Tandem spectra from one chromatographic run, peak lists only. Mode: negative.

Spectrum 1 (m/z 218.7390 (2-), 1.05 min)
> 40 % | 198.9819 198.9995 170.9864 190.9878 132.9891 178.9925 60.6348
10–40 % | 75.4758 125.6169 52.4261 58.7371 139.3187 229.2323 51.2274

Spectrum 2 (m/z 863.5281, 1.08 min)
> 40 % | 217.4468 213.0141 60.6865
10–40 % | 155.3374 314.9597 60.6895

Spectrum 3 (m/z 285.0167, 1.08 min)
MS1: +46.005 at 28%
> 40 % | 257.0218 214.9462
10–40 % | 60.9402 216.9893 264.9870 244.9833 91.8658 144.1856

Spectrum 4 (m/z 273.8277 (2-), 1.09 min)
> 40 % | 179.8401
10–40 % | 112.9846 273.8276
≤ 10 % | 68.9947 144.8709 160.8416 238.8583

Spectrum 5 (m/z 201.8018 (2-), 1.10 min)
> 40 % | 164.8356 201.8019
10–40 % | 166.8327
≤ 10 % | 141.8674

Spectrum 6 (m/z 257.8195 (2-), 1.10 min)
> 40 % | 221.8423 163.8695 219.8455
10–40 % | 112.9846
≤ 10 % | 215.2259 68.9945

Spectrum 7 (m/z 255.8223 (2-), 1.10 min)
> 40 % | 219.8454
≤ 10 % | 161.8738 112.9846

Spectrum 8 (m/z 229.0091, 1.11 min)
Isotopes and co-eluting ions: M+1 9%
> 40 % | 229.0090

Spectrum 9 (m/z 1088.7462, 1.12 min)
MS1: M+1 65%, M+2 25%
> 40 % | 197.1285
10–40 % | 893.6237 143.1175 155.0816 1088.7396 530.3640 974.9030 262.8057 178.8250 717.0536 389.3258

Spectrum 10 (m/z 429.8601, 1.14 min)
> 40 % | 60.9887 335.8724 334.6670 74.7012

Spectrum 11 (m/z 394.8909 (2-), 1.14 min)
> 40 % | 300.9043 206.9171 216.0716
10–40 % | 112.9843 60.7709 68.9945
≤ 10 % | 112.9303 96.9592 218.1844 409.8160 387.7795 53.3009 358.5411 53.2618 352.9155 61.8495

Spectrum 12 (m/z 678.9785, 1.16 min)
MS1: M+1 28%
> 40 % | 166.9921 218.1193
10–40 % | 290.1321 112.9842 89.0356 314.9863 97.9795

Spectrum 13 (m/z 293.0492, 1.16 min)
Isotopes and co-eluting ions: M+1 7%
> 40 % | 96.9589 112.9844
10–40 % | 68.9946
≤ 10 % | 229.0277 217.7974

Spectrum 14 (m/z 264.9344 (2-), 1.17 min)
> 40 % | 96.9589 112.9845
10–40 % | 170.9469 68.9946

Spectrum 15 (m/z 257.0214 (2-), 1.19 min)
> 40 % | 257.0240 213.0144 216.5795
10–40 % | 60.7336 228.9878
≤ 10 % | 158.8602 196.9280 56.7211 235.1634

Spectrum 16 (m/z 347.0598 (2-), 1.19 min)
> 40 % | 112.9844 68.9946
10–40 % | 217.0541 217.0298 60.7042 54.0596 71.9823 70.6846 136.6903

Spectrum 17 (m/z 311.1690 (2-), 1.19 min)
> 40 % | 311.1685
≤ 10 % | 183.0111 290.9864 302.1820 60.9852 217.0207 154.9950 123.0937 110.0237 217.0600 302.1268 147.2079 184.0182 88.1194 119.3522 70.6547 55.3018 92.1982 66.5059 55.2141 74.0311

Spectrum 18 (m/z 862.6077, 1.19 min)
> 40 % | 213.0139 370.8463

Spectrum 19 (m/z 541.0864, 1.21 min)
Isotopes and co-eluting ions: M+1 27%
> 40 % | 215.0966 497.0945 213.0135
10–40 % | 60.8989 195.0235 98.8852 482.0707 290.9638 207.1082

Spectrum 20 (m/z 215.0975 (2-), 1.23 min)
> 40 % | 194.9873 197.1177 60.8220 153.1273 166.9924 198.1218 154.1316
10–40 % | 195.0060 65.0298

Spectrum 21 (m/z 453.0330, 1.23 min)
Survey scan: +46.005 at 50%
> 40 % | 453.0328 214.8456 213.0138
10–40 % | 143.0105 60.9770 302.1920
≤ 10 % | 92.9943

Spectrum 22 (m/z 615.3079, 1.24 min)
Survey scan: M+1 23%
> 40 % | 215.1374
10–40 % | 306.0783 143.0458 254.0779 128.0348 60.8935 272.0891

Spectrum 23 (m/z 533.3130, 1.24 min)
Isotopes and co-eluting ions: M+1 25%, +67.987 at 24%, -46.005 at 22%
> 40 % | 215.1285
10–40 % | 60.8922 148.1441 333.9915 161.8375 502.1103

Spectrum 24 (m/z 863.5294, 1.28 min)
> 40 % | 213.0137 60.9850 396.7458
10–40 % | 616.7225 209.8984 87.0268

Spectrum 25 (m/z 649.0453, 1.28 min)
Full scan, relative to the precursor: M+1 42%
> 40 % | 649.0447
10–40 % | 60.9837 435.0224 283.1861 476.3515 119.8917 565.8886 391.3381

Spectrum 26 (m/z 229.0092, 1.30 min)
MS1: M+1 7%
> 40 % | 229.0091

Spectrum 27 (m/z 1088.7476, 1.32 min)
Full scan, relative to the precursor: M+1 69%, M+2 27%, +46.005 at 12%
> 40 % | 197.1295 143.1179 706.0204 302.2396
10–40 % | 155.0818 706.1579 1088.7557 256.2030 588.5647 233.7908 321.1469 101.0711 192.1099 184.1469 105.8603

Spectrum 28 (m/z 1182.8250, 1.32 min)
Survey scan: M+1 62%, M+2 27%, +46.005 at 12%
> 40 % | 870.0452 114.8656 158.1540 1137.7089 514.6635

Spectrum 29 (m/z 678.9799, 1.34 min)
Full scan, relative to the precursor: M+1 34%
> 40 % | 166.9911
10–40 % | 340.2844 575.0874 544.5707 173.0431 388.4465 119.9821

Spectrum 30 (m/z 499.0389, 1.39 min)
> 40 % | 453.0329 187.0969
10–40 % | 125.0960 213.0138 377.7328 469.2491 160.8143

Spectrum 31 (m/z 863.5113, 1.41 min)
> 40 % | 215.0938
10–40 % | 213.0135 60.9023 827.6384 435.0157 683.4770 581.3796 219.1192

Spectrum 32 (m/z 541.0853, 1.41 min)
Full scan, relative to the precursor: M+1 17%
> 40 % | 497.0935 213.0145
10–40 % | 60.9879 187.1132 497.3374 93.0962

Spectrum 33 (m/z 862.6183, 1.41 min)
> 40 % | 213.0139
10–40 % | 435.0236 367.0161 387.0231 347.0114
≤ 10 % | 215.9760 193.0074 434.0262 215.9522 682.0480 257.0033 231.0238 580.0528 405.0179 302.1915

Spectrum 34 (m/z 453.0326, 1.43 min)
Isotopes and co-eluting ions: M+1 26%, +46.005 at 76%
> 40 % | 453.0332 213.0144
10–40 % | 143.0105
≤ 10 % | 302.2389 117.8806 228.7738 111.0494 140.8282

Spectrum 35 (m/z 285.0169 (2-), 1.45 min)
> 40 % | 257.0215
10–40 % | 217.4348 264.9903 216.9895 244.9847
≤ 10 % | 60.6838 217.4563 169.8832 293.5561 221.0291 75.7350 176.9962 148.9524 130.1754 54.8581 104.9261 254.9395 134.1329 62.1788

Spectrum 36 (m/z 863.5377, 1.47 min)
> 40 % | 213.0151
10–40 % | 435.0241 97.8624 137.0869

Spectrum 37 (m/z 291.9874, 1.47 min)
> 40 % | 228.0252 291.9871

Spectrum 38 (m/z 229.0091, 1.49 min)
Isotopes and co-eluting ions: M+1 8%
> 40 % | 229.0094

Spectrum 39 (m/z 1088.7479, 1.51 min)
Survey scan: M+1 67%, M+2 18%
> 40 % | 197.1297 1088.7460 155.0822
10–40 % | 256.2032 1023.7832 143.1185 893.6317 533.6148 215.2264 140.1231 186.1247 418.3911

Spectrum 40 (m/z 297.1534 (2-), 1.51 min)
> 40 % | 297.1535
10–40 % | 183.0112
≤ 10 % | 276.9916 217.2604 256.9831 217.2359 60.6940 248.9969 228.9896 50.4635 51.5771 253.2501 294.2949 175.5058 268.6264 130.1830

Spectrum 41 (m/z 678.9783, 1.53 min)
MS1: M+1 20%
> 40 % | 166.9921 302.2338 60.9816
10–40 % | 139.9920 272.7539 56.9585 339.9765 353.0782

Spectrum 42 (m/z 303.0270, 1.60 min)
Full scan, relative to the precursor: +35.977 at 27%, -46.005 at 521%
> 40 % | 257.0213
10–40 % | 282.9788 216.9893 60.9852 254.9853 262.9922 192.1348

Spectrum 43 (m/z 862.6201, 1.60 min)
> 40 % | 213.0140
10–40 % | 435.0215 367.0181 387.0245
≤ 10 % | 347.0097 193.0075 434.0259 580.0477 649.0495 257.0061

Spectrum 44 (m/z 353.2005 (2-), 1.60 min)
> 40 % | 353.1998
10–40 % | 96.9589
≤ 10 % | 60.9861 302.2391 266.9878 332.9795 171.4144 212.7399 72.7882 268.9483 224.2500 60.9247 130.9584 97.6419 96.4795 356.6097

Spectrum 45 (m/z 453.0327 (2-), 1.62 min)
> 40 % | 453.0327 213.0136
10–40 % | 215.5819 143.0104 215.6068 60.8183
≤ 10 % | 60.8214 158.4817 64.4214 135.0168 100.2745 114.9566 416.6722 92.3019 191.4449 229.3358 59.7972 71.6043 162.3307 53.6802 87.0897 100.7112

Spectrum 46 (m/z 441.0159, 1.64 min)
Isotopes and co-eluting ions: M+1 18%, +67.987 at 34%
> 40 % | 441.0155
10–40 % | 96.9591
≤ 10 % | 302.1909

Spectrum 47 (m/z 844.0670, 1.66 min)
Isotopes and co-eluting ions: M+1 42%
> 40 % | 60.9822 533.0370 480.2699 90.9041 207.8277

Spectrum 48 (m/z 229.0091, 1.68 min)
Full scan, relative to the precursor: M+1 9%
> 40 % | 229.0090

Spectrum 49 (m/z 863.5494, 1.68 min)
> 40 % | 213.0145 302.1942 372.8992 419.0563 628.4937 730.2025 69.0462

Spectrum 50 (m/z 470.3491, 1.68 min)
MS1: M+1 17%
> 40 % | 173.0811 111.0804 215.1025
10–40 % | 470.3490 60.8995
≤ 10 % | 76.9750

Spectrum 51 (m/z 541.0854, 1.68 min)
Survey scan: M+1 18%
> 40 % | 215.0936 497.0951 213.0145
10–40 % | 302.1967 60.8983 472.5233 195.0241 314.2840 334.3470 57.0453 211.7964 207.0125

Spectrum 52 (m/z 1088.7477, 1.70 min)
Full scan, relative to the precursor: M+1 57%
> 40 % | 197.1291 1088.7371 155.0816 143.1184 157.1337
10–40 % | 101.0710 246.2249 239.0106 655.7493 79.9467 154.0739 212.0032

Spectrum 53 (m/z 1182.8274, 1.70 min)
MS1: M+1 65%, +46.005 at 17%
> 40 % | 217.2703 217.2456 616.8087 197.1302 355.8734

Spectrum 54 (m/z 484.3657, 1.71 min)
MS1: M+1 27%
> 40 % | 187.0970 125.0964
10–40 % | 217.1718 484.3685 217.1964
≤ 10 % | 61.9441 385.6589

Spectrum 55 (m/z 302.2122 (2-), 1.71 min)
> 40 % | 217.1753 257.0217 256.0245
10–40 % | 60.6987 262.9930 104.1641 72.2202 109.6090 63.9057 119.7777

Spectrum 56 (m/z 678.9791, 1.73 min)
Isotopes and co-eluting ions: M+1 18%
> 40 % | 166.9921
10–40 % | 302.1932 60.9876 358.8185 60.9826

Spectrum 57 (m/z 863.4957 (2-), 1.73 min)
> 40 % | 435.0231 580.0483 367.0187
10–40 % | 757.4998 213.0143

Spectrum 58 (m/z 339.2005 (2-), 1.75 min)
> 40 % | 339.2001
10–40 % | 216.6676
≤ 10 % | 183.0114 318.9827 278.9872 60.7267 121.5068 302.1939 60.3663 251.4405 290.9851 136.2455 299.0001 254.9860 77.2570 51.5342 80.1671 132.7028 135.2737 225.5357 77.4472 66.9677

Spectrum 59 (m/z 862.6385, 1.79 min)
> 40 % | 213.0153 440.2343

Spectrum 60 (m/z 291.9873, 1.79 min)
> 40 % | 228.0249 291.9872
10–40 % | 217.1645

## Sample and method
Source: Mus musculus
Acquired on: Thermo Q Exactive HF-X Orbitrap
Extract: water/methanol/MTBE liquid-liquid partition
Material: liver
Genotype: p53 K316P mutant
Strain: C57BL/6J
Method: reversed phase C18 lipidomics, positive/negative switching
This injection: experimental factor(s): p53 K316P m/m
Dataset: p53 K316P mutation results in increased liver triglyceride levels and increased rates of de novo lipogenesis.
